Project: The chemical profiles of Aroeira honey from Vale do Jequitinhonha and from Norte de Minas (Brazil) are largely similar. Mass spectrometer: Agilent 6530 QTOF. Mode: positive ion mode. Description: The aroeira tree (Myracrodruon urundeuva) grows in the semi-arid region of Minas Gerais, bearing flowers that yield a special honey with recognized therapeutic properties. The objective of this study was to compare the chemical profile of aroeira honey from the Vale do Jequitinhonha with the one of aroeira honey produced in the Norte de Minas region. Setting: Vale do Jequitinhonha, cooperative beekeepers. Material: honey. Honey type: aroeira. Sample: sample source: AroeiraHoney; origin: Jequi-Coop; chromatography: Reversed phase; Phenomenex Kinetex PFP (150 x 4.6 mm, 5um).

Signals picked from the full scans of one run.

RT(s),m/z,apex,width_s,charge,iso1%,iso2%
373,279.158,1.7e3,10,-,-,-
373,102.943,9.9e2,21,-,-,-
373,204.057,9.3e2,15,-,-,-
373,297.241,2.4e3,19,-,-,-
373,120.081,1.7e3,8,-,-,-
373,109.944,1.6e3,3,-,-,-
373,162.132,1.0e3,5,-,-,-
373,125.928,9.9e2,4,-,-,-
374,122.097,2.9e3,8,-,-,-
374,414.270,1.8e3,32,-,-,-
374,441.802,1.3e3,20,-,-,-
374,194.118,3.2e3,31,-,-,-
374,149.061,1.8e3,4,-,-,-
374,179.070,1.0e3,14,-,-,-
374,107.051,9.6e2,5,-,-,-
375,329.175,1.7e3,9,-,-,-
375,280.119,9.3e2,5,-,-,-
375,365.109,1.3e3,3,-,-,-
375,274.108,1.2e3,5,-,-,-
376,264.122,3.6e3,6,-,-,-
376,246.114,2.1e3,6,1,29,-
376,216.122,1.0e3,9,-,-,-
376,174.091,9.7e2,6,-,-,-
376,273.183,9.3e2,4,-,-,-
376,141.003,1.9e3,31,-,-,-
376,140.957,1.9e3,7,-,-,-
376,393.299,1.8e3,10,-,-,-
376,329.170,1.8e3,14,-,-,-
376,132.102,1.5e3,3,-,-,-
376,232.097,1.4e3,5,-,-,-
376,220.098,1.3e3,6,-,-,-
376,166.089,1.2e3,5,-,-,-
376,109.102,1.1e3,16,-,-,-
377,130.065,3.6e3,5,-,-,-
377,132.081,2.9e3,4,-,-,-
377,143.072,1.5e3,4,-,-,-
377,115.053,9.3e2,6,-,-,-
378,282.132,1.2e3,6,-,-,-
378,118.065,9.3e2,3,-,-,-
378,158.059,1.0e3,3,-,-,-
379,276.144,1.8e3,8,-,-,-
379,323.124,1.8e3,5,-,-,-
380,128.952,2.5e3,33,-,-,-
381,196.131,1.6e3,4,-,-,-
381,137.965,1.1e3,22,-,-,-
382,347.291,3.6e3,3,1,25,-
382,112.956,1.8e3,43,-,-,-
382,265.024,1.2e3,19,-,-,-
383,311.074,2.8e3,5,1,16,-
383,409.198,2.7e3,5,1,27,-
384,126.949,1.2e3,10,-,-,-
385,110.976,2.0e3,25,-,-,-
385,122.968,1.9e3,15,-,-,-
385,153.136,9.3e2,8,-,-,-
385,207.037,1.0e3,4,-,-,-
385,316.995,9.5e2,14,-,-,-
386,154.975,1.2e3,11,-,-,-
386,166.957,1.2e3,7,-,-,-
386,134.942,1.0e3,4,-,-,-
386,108.081,1.0e3,8,-,-,-
386,174.992,9.4e2,11,-,-,-
387,353.301,1.4e3,9,-,-,-
387,273.185,1.1e3,6,-,-,-
387,315.159,1.4e3,12,-,-,-
388,102.945,9.9e2,15,-,-,-
389,146.061,1.2e3,8,-,-,-
389,136.075,1.4e3,3,-,-,-
390,207.033,1.2e3,7,-,-,-
390,166.960,1.1e3,8,-,-,-
390,276.142,9.6e2,3,-,-,-
390,152.979,1.5e3,9,-,-,-
390,412.218,1.3e3,6,-,-,-
391,652.246,2.4e3,7,1,30,-
391,126.969,1.1e3,17,-,-,-
391,127.039,2.5e3,14,-,-,-
391,274.108,1.9e3,10,-,-,-
391,133.084,1.6e3,8,-,-,-
392,246.113,3.9e3,10,-,-,-
392,244.096,1.2e3,6,-,-,-
392,170.996,1.1e3,7,-,-,-
392,114.064,1.0e3,9,-,-,-
392,709.190,1.1e3,8,1,55,-
393,402.064,2.1e3,8,-,-,-
393,244.099,1.4e3,11,-,-,-
393,143.059,1.2e3,15,-,-,-
393,464.064,2.2e3,12,1,40,-
393,276.054,1.6e3,9,-,-,-
393,220.095,1.1e3,3,-,-,-
393,293.176,1.0e3,4,-,-,-
393,176.071,9.8e2,5,-,-,-
394,699.230,1.7e3,10,-,-,-
394,178.122,1.5e3,19,-,-,-
394,234.149,1.3e3,11,-,-,-
394,373.106,1.0e3,6,-,-,-
394,162.092,2.8e3,13,-,-,-
394,217.105,2.6e3,10,-,-,-
394,109.029,2.2e3,5,-,-,-
394,412.092,1.3e3,12,-,-,-
394,150.091,1.2e3,11,-,-,-
394,116.930,1.0e3,6,-,-,-
395,153.138,1.1e3,9,-,-,-
395,144.101,9.9e2,13,-,-,-
395,501.159,2.4e3,5,1,29,-
395,144.080,1.6e3,12,-,-,-
395,280.119,1.6e3,4,-,-,-
395,222.114,1.5e3,6,-,-,-
395,405.173,1.4e3,6,-,-,-
395,293.181,1.4e3,10,-,-,-
395,167.034,1.2e3,5,-,-,-
395,247.116,1.1e3,3,-,-,-
396,294.123,1.7e3,9,-,-,-
396,268.119,1.7e3,5,-,-,-
396,418.036,1.6e3,13,-,-,-
396,473.121,9.7e2,4,-,-,-
396,331.103,9.6e2,3,-,-,-
396,529.153,3.6e3,4,1,26,-
396,179.090,1.4e3,12,-,-,-
396,230.079,1.3e3,8,-,-,-
396,470.171,1.0e3,3,-,-,-
396,731.169,9.6e2,10,-,-,-
396,186.152,9.3e2,5,-,-,-
396,298.128,9.3e2,6,-,-,-
397,332.110,3.2e3,7,-,-,-
397,693.217,3.1e3,9,1,34,-
397,391.098,1.7e3,4,-,-,-
397,532.169,1.5e3,5,-,-,-
397,553.147,1.2e3,5,-,-,-
397,255.982,2.8e3,4,-,-,-
397,353.134,2.7e3,5,-,-,-
397,528.147,2.2e3,9,-,-,-
397,385.086,1.7e3,4,-,-,-
397,391.094,1.6e3,6,-,-,-
397,556.173,1.4e3,3,-,-,-
397,174.094,1.1e3,10,-,-,-
397,544.112,1.0e3,6,-,-,-
397,162.073,1.0e3,3,-,-,-
398,518.212,2.6e3,4,1,33,97
398,264.054,1.6e3,8,-,-,-
398,382.057,1.5e3,10,-,-,-
398,467.089,1.5e3,4,-,-,-
398,117.058,1.5e3,7,-,-,-
398,515.184,1.4e3,5,-,-,-
398,354.134,1.3e3,4,-,-,-
398,701.213,1.3e3,5,-,-,-
398,387.164,1.2e3,6,-,-,-
398,302.010,3.7e3,6,-,-,-
398,148.075,3.5e3,5,-,-,-
398,188.068,3.3e3,6,-,-,-
398,339.105,2.4e3,6,-,-,-
398,299.114,2.1e3,6,-,-,-
398,250.040,2.0e3,5,-,-,-
398,368.095,1.7e3,8,-,-,-
398,317.981,1.5e3,6,-,-,-
398,539.158,1.3e3,4,-,-,-
398,549.170,1.3e3,4,-,-,-
398,451.109,1.2e3,3,-,-,-
398,572.140,1.1e3,3,-,-,-
398,321.095,9.8e2,6,-,-,-
398,407.065,9.5e2,4,-,-,-
399,101.039,1.7e3,3,-,-,-
399,311.072,1.5e3,7,-,-,-
399,190.088,1.4e3,12,-,-,-
399,266.129,1.2e3,12,-,-,-
399,421.061,1.1e3,4,-,-,-
399,373.105,1.1e3,6,-,-,-
399,286.034,9.3e2,3,-,-,-
399,365.106,3.3e3,9,-,-,-
399,514.181,1.0e3,2,-,-,-
399,108.080,9.7e2,11,-,-,-
399,292.027,9.3e2,5,-,-,-
400,162.090,1.9e3,9,-,-,-
400,392.094,1.4e3,7,1,41,-
400,202.090,1.1e3,5,-,-,-
400,233.133,1.0e3,8,-,-,-
400,122.966,1.0e3,4,-,-,-
401,391.284,2.5e3,11,-,-,-
401,331.139,1.0e3,4,-,-,-
401,321.141,1.6e3,5,-,-,-
402,302.142,2.9e3,4,-,-,-
402,274.113,1.2e3,4,-,-,-
402,153.137,1.2e3,3,-,-,-
402,129.069,9.3e2,4,-,-,-
402,152.981,1.3e3,8,-,-,-
402,233.136,1.2e3,6,-,-,-
403,236.147,1.0e3,8,-,-,-
403,185.110,9.7e2,10,-,-,-
403,265.023,1.1e3,10,-,-,-
403,201.068,1.1e3,3,-,-,-
403,175.917,1.1e3,4,-,-,-
404,184.097,1.3e3,4,-,-,-
404,236.151,9.3e2,8,-,-,-
404,220.119,2.7e3,5,-,-,-
404,202.107,2.0e3,4,-,-,-
404,124.963,9.2e2,12,-,-,-
405,170.997,1.3e3,18,-,-,-
405,190.082,1.0e3,3,-,-,-
406,529.205,1.8e3,6,-,-,-
406,136.077,9.5e2,5,-,-,-
407,125.985,3.5e3,4,-,-,-
407,113.964,3.3e3,3,-,-,-
